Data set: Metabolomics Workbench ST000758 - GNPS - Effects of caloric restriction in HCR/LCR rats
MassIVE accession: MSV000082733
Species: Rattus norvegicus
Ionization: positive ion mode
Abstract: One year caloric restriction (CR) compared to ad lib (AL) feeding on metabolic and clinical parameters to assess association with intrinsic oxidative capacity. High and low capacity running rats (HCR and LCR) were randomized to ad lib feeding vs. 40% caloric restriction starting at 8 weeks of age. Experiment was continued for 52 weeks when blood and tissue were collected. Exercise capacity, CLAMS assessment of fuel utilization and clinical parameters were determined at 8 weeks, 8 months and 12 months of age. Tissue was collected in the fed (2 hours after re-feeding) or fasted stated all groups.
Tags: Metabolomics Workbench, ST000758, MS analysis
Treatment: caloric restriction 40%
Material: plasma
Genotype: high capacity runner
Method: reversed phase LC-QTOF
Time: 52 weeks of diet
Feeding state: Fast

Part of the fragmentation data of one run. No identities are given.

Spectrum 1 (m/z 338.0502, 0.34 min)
71.039 (158), 73.036 (42), 88.065 (177), 90.062 (43), 105.091 (37), 124.041 (17), 141.068 (19), 177.044 (978), 179.041 (999), 194.071 (32), 196.066 (26), 230.047 (52), 232.044 (70), 283.052 (40), 285.047 (180), 338.052 (22)

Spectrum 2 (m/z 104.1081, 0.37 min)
58.065 (651), 59.073 (56), 59.896 (19), 60.080 (999)

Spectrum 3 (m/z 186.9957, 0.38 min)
104.993 (999), 112.896 (367), 186.995 (222)

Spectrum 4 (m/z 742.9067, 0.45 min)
136.940 (359), 202.971 (87), 218.943 (244), 234.912 (125), 284.972 (95), 292.875 (365), 300.949 (649), 308.852 (126), 316.919 (397), 332.890 (179), 398.924 (196), 398.949 (82), 414.888 (83), 448.992 (121), 464.955 (495), 480.922 (484), 496.910 (127), 546.777 (124), 546.954 (86), 562.757 (310), 562.785 (116), 562.924 (648), 578.895 (213), 578.916 (88), 644.920 (135), 660.897 (105), 683.032 (85), 742.908 (999)

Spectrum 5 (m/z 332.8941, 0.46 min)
136.940 (999), 176.876 (15), 234.917 (915), 234.984 (20), 332.896 (242)

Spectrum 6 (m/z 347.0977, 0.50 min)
97.067 (11), 101.065 (11), 107.083 (16), 120.967 (999), 121.064 (47), 123.081 (15), 135.078 (15), 136.939 (11), 143.095 (11), 145.099 (13), 161.095 (12), 166.950 (14), 169.104 (21), 171.120 (13), 173.131 (18), 175.111 (14), 197.132 (35), 201.126 (18), 255.136 (12), 269.191 (12), 287.078 (844), 293.196 (25), 299.202 (16), 301.188 (28), 305.092 (13), 311.205 (13), 329.216 (86), 347.101 (285)

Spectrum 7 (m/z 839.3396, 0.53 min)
425.135 (496), 453.166 (999), 839.337 (122)

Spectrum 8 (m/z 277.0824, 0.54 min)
81.071 (29), 91.058 (20), 93.073 (91), 95.087 (21), 96.927 (21), 98.976 (365), 105.069 (44), 112.897 (83), 119.084 (58), 130.068 (24), 133.066 (37), 135.120 (179), 145.107 (26), 149.026 (39), 157.015 (334), 157.051 (52), 158.996 (101), 175.029 (99), 177.003 (28), 217.062 (47), 221.121 (64), 222.801 (48), 222.903 (64), 227.183 (97), 231.209 (65), 241.127 (33), 259.204 (34), 277.085 (999)

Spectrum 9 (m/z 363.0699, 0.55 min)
136.941 (999), 280.945 (21), 280.961 (21), 303.050 (364), 304.137 (65), 321.145 (15), 328.259 (38), 345.235 (23), 363.066 (32)

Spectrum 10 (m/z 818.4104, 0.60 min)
105.070 (13), 119.085 (110), 135.080 (29), 267.121 (20), 281.138 (56), 295.117 (14), 387.179 (246), 397.199 (14), 404.206 (151), 415.211 (999), 432.238 (493), 818.410 (203)

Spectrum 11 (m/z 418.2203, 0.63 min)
91.069 (12), 115.054 (10), 116.054 (10), 119.085 (522), 120.088 (377), 121.092 (167), 122.096 (31), 133.065 (11), 134.065 (26), 135.075 (7), 135.085 (29), 147.112 (8), 149.096 (19), 187.112 (13), 281.097 (21), 283.149 (11), 340.162 (62), 358.163 (6), 358.185 (63), 383.150 (19), 400.176 (6), 401.193 (57), 401.271 (26), 401.323 (19), 418.221 (999)

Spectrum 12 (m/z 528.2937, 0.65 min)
83.051 (11), 89.059 (17), 107.084 (25), 119.085 (454), 129.055 (21), 133.064 (23), 133.082 (18), 135.079 (133), 151.084 (11), 151.097 (15), 239.149 (19), 281.141 (100), 295.117 (21), 327.200 (74), 397.187 (18), 397.204 (18), 413.896 (47), 415.179 (12), 415.210 (999), 454.169 (96), 493.358 (20), 493.389 (27), 528.287 (181)

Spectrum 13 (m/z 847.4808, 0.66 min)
119.085 (159), 120.088 (43), 135.079 (50), 136.083 (11), 281.137 (87), 282.140 (44), 295.117 (22), 397.200 (18), 398.203 (15), 415.211 (999), 416.215 (969), 432.237 (446), 433.242 (449)

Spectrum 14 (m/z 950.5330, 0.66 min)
184.075 (57), 437.191 (295), 452.734 (15), 453.138 (15), 453.164 (156), 453.180 (126), 454.169 (245), 475.126 (23), 476.156 (15), 518.323 (988), 535.174 (80), 536.169 (24), 536.185 (87), 536.332 (999), 950.536 (173)

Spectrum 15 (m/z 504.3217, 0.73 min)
88.112 (231), 89.114 (57), 90.090 (34), 90.119 (7), 119.087 (76), 281.138 (6), 415.203 (44), 487.226 (112), 487.255 (36), 487.272 (28), 504.323 (999)

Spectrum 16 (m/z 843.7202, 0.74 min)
119.084 (34), 415.203 (40), 427.139 (44), 427.157 (41), 428.282 (10), 428.304 (51), 429.146 (82), 429.167 (10), 429.232 (10), 429.252 (31), 429.297 (131), 431.211 (31), 432.249 (31), 437.193 (41), 453.163 (999), 454.159 (21), 454.181 (35), 455.170 (303), 455.188 (46), 456.170 (317), 457.155 (54), 457.182 (119), 457.203 (21), 457.349 (21), 460.209 (42), 475.294 (21), 672.404 (38)

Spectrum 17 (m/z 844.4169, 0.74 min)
119.085 (136), 261.108 (12), 263.124 (61), 279.125 (75), 281.139 (69), 395.192 (44), 413.195 (286), 413.867 (36), 415.211 (999), 415.244 (25), 430.224 (219), 430.279 (37), 432.238 (448), 453.167 (124), 454.170 (95), 455.169 (17), 456.149 (21), 456.171 (18), 457.171 (33), 458.172 (39), 784.410 (11), 827.423 (17), 844.417 (83)

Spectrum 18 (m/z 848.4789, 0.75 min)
119.085 (162), 120.088 (57), 135.080 (38), 136.083 (14), 281.138 (57), 282.140 (43), 283.146 (19), 295.116 (14), 296.122 (13), 398.205 (17), 415.211 (660), 416.215 (999), 417.217 (627), 432.237 (290), 433.241 (413), 434.244 (280)

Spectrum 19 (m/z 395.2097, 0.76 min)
279.165 (18), 317.178 (999), 335.190 (638), 353.207 (20), 377.193 (31), 377.224 (120), 395.213 (158)

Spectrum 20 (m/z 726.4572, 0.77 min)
119.084 (124), 133.063 (13), 135.080 (45), 277.215 (42), 279.124 (15), 281.139 (86), 295.112 (19), 295.226 (99), 397.216 (27), 415.210 (999), 430.874 (22), 432.239 (249), 437.183 (31), 454.168 (22), 726.450 (84)

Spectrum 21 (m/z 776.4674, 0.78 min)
119.084 (93), 135.080 (17), 281.138 (76), 295.114 (14), 327.233 (38), 344.263 (26), 361.183 (15), 362.277 (27), 397.203 (26), 415.211 (999), 416.206 (12), 432.238 (218), 438.195 (11), 453.139 (11), 453.166 (85), 454.169 (124), 455.168 (210), 456.171 (184), 776.473 (32)

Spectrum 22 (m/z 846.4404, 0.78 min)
119.085 (100), 135.079 (28), 281.138 (72), 295.116 (18), 397.200 (16), 413.882 (10), 415.211 (999), 432.238 (297), 846.444 (118)

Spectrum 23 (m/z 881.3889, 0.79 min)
415.214 (21), 416.217 (20), 453.168 (280), 465.692 (11), 467.183 (999), 821.380 (20), 881.388 (170)

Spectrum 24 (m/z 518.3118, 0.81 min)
102.129 (11), 103.088 (19), 107.083 (12), 119.085 (327), 129.055 (28), 133.068 (17), 135.079 (115), 151.081 (20), 165.075 (22), 281.136 (83), 297.133 (18), 415.210 (999), 458.166 (52), 501.282 (464), 518.312 (384)

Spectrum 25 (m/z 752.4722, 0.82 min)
119.085 (117), 135.079 (35), 281.137 (69), 295.114 (14), 303.230 (33), 397.203 (11), 415.211 (999), 432.237 (237), 752.467 (30)

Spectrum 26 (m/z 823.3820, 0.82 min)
407.146 (18), 408.147 (23), 409.173 (232), 416.209 (14), 437.193 (999), 453.165 (132), 454.170 (101), 455.171 (238), 527.194 (11), 823.375 (456)

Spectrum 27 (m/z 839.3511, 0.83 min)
424.163 (14), 424.222 (11), 425.143 (522), 425.212 (11), 437.188 (24), 453.166 (999), 455.154 (14), 455.179 (12), 779.394 (11), 839.353 (235)

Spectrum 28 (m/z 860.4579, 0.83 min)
119.084 (115), 133.104 (52), 151.079 (13), 281.136 (54), 295.154 (54), 309.147 (14), 411.213 (22), 415.205 (123), 415.222 (87), 415.238 (11), 429.226 (999), 432.242 (78), 437.194 (195), 444.834 (12), 445.251 (46), 446.212 (40), 446.252 (586), 447.216 (12), 453.180 (17), 454.167 (23), 515.406 (19), 540.240 (13), 798.329 (31), 800.391 (62), 800.410 (23)

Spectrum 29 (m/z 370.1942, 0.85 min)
59.058 (19), 69.070 (16), 83.050 (133), 84.053 (44), 85.029 (35), 88.110 (18), 91.053 (18), 133.065 (29), 135.078 (29), 135.116 (29), 175.014 (33), 176.020 (17), 227.038 (28), 227.053 (101), 228.038 (28), 257.049 (79), 257.064 (20), 258.062 (166), 313.123 (309), 314.125 (999), 317.194 (22), 335.203 (92), 335.263 (92), 335.298 (34), 353.178 (159), 353.264 (23), 353.281 (94), 353.343 (35)

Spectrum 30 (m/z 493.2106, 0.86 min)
117.007 (18), 125.107 (32), 147.022 (21), 165.032 (54), 175.014 (84), 184.075 (169), 185.082 (35), 252.048 (27), 275.067 (30), 307.098 (30), 308.112 (159), 331.127 (357), 331.204 (46), 335.170 (31), 363.172 (32), 364.177 (135), 377.090 (121), 387.195 (156), 395.099 (590), 415.116 (52), 420.249 (35), 433.124 (53), 433.155 (206), 451.167 (999), 475.281 (18), 475.313 (92), 476.301 (431), 493.208 (853)
